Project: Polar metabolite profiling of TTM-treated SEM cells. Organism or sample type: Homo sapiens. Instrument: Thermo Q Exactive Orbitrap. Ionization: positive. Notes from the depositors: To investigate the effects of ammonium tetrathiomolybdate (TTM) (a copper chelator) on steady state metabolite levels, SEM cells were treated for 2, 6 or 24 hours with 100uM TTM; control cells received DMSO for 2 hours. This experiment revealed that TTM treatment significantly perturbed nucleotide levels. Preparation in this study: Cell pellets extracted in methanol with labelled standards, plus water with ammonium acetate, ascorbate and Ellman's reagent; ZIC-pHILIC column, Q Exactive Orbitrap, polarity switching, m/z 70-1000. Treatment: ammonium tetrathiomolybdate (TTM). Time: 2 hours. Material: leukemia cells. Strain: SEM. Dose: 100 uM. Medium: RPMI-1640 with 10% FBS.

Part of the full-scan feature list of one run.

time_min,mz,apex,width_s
17.86,182.078,9.9e4,228
17.86,122.007,7.4e4,181
17.88,452.882,1.7e5,64
17.88,278.904,1.1e5,105
17.88,378.902,8.7e4,118
17.88,193.095,8.3e4,44
17.88,218.937,8.2e4,101
17.92,351.938,1.8e5,140
17.92,400.889,1.4e5,184
17.94,304.249,7.8e4,250
18.00,322.911,1.0e5,186
18.06,374.904,2.2e5,59
18.08,140.960,9.4e4,61
18.10,143.040,2.4e5,217
18.14,161.051,1.3e5,153
18.14,438.843,1.1e5,32
18.14,120.973,9.3e4,55
18.14,300.886,8.2e4,30
18.16,202.922,1.8e5,12
18.16,226.937,1.6e5,11
18.16,105.066,1.1e5,28
18.16,296.927,1.0e5,14
18.16,164.931,9.0e4,18
18.16,422.869,7.5e4,31
18.18,186.945,2.2e5,17
18.18,202.934,1.3e5,10
18.18,184.921,8.0e4,26
18.22,292.909,1.7e5,8
18.22,396.850,1.1e5,10
18.22,398.874,9.1e4,10
18.22,374.858,9.0e4,12
18.22,462.822,8.5e4,10
18.22,226.905,7.8e4,8
18.24,356.857,1.4e5,11
18.24,464.846,1.0e5,8
18.26,218.187,2.3e5,258
18.28,104.107,1.9e5,6
18.28,311.270,1.0e5,358
18.28,415.213,1.0e5,9
18.28,195.088,9.4e4,301
